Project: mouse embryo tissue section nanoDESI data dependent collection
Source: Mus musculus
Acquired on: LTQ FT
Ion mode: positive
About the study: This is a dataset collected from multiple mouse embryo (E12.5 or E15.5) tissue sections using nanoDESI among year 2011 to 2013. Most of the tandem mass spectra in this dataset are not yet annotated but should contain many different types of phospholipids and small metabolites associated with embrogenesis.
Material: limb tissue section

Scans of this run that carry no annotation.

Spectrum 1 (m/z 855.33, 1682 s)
614.049 76
663.638 64
666.190 67
670.235 91
694.678 98
697.903 72
780.792 65
787.242 61
795.109 539
796.276 281
797.459 999
809.830 77
820.231 82
836.463 148

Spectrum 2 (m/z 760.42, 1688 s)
477.305 170
568.807 589
635.317 366
636.527 336
637.617 529
644.506 309
649.481 220
699.258 189
700.301 460
701.365 999
702.299 764
716.020 192
741.518 470
742.562 350

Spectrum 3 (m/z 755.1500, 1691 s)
497.585 21
570.704 39
571.592 201
629.445 30
630.563 338
631.653 63
667.419 24
679.689 30
694.511 355
695.475 999
696.579 52
711.384 29
735.870 22
736.542 58

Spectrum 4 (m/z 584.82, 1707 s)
393.989 439
459.535 178
460.427 179
461.371 999
495.357 160
523.305 164
525.225 435
526.103 256
527.042 181
538.190 350
539.389 188
541.194 160
566.160 440
567.222 476

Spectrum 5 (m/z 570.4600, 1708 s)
331.263 215
332.725 345
378.143 545
398.407 270
445.941 427
447.427 266
480.108 219
510.251 618
511.190 385
528.942 238
539.292 219
551.702 337
552.536 696
553.463 999

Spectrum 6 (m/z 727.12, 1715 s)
384.360 333
493.578 232
495.090 220
575.338 330
589.471 363
592.235 318
602.415 251
603.555 481
612.744 240
636.327 201
654.379 270
666.290 999
682.819 253
709.455 315

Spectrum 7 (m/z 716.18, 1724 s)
308.977 335
433.404 406
434.393 338
486.654 351
534.526 562
567.782 350
592.045 377
625.274 462
645.511 509
656.613 560
657.455 820
669.084 586
675.320 351
697.325 999

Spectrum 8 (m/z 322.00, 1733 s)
111.076 253
149.135 607
191.102 515
193.202 194
208.852 245
224.991 183
261.171 435
265.231 168
275.139 194
285.161 418
293.174 253
303.198 227
304.166 820
305.226 999

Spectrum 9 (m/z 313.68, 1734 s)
181.110 574
183.159 151
203.183 121
223.068 224
235.195 129
239.231 160
250.072 207
251.066 450
255.146 176
269.154 560
270.062 161
281.217 999
282.197 191
295.153 511

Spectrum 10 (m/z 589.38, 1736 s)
305.173 999
306.151 597
307.298 475
321.115 225
516.301 223
529.203 420
530.235 164
531.139 297
542.207 185
544.245 244
562.207 275
570.558 217
571.449 239
572.357 223

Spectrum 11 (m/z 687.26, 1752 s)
326.104 197
341.068 320
342.873 288
355.271 577
356.066 189
359.907 209
392.323 216
429.166 423
429.971 401
431.107 999
432.043 241
446.258 190
629.421 378
668.419 328

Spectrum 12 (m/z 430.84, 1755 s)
305.161 58
326.189 132
327.254 33
340.204 35
358.180 44
402.180 999
403.172 255

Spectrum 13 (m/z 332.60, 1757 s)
136.129 47
206.088 999
207.144 120
208.141 75
261.150 306
273.209 57
274.051 44
275.246 53
284.911 60
287.110 65
299.248 46
305.224 43
313.331 192
315.330 62

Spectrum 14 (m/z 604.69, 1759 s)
321.198 201
479.360 231
487.836 147
488.894 157
530.416 144
543.623 330
544.690 779
545.392 999
546.365 406
559.341 189
584.860 170
585.539 368
586.454 404
587.379 348

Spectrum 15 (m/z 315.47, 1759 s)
135.156 189
157.045 142
164.904 258
180.900 260
196.918 155
202.985 233
254.268 161
255.183 180
256.225 145
269.211 445
271.110 284
272.157 313
297.170 999
298.168 541

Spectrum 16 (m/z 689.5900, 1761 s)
505.359 177
509.333 80
527.283 175
577.052 62
622.121 68
628.015 66
629.317 999
630.313 394
631.356 531
642.932 75
644.013 127
671.029 194
672.182 92
673.012 79

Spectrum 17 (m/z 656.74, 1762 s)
375.307 699
480.130 923
530.353 653
533.452 739
548.080 513
596.573 927
609.332 543
610.328 541
611.540 906
612.478 759
628.208 999
637.691 681
638.328 953
639.446 553

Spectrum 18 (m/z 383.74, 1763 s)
133.045 110
157.200 89
227.252 166
245.070 112
269.306 82
271.231 81
321.127 541
346.806 94
349.250 539
363.386 203
364.255 138
365.440 386
366.414 254
367.233 999

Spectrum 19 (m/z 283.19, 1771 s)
97.958 40
125.956 59
158.069 671
172.190 22
207.179 82
209.069 295
223.068 35
227.191 29
236.981 999
239.118 21
251.143 291
253.183 404
255.030 375
265.175 61

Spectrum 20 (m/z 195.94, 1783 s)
89.092 105
133.078 105
135.091 21
137.131 21
149.113 21
151.112 26
153.159 27
163.069 47
167.216 47
177.142 999
178.164 157
179.118 113

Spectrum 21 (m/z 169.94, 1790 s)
88.027 47
92.986 37
95.014 89
99.057 48
109.063 153
111.020 77
123.034 176
125.124 33
133.029 59
141.107 36
142.172 37
151.017 999
152.068 257
153.173 49

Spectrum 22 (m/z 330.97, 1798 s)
163.139 153
167.083 83
174.920 133
175.891 115
177.178 94
218.240 268
253.230 442
254.297 171
255.133 372
274.157 82
289.352 85
295.058 122
312.964 999
313.825 112

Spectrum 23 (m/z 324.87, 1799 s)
237.111 201
253.292 263
265.134 403
266.162 561
267.158 416
269.245 235
278.259 205
279.268 195
281.176 265
283.219 202
293.339 519
296.300 304
306.325 999
307.339 551

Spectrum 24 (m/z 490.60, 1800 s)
205.233 159
237.234 261
255.156 169
257.226 154
365.249 214
400.364 259
402.197 148
447.400 202
454.324 231
455.399 273
457.751 175
471.529 806
472.456 999
473.539 376
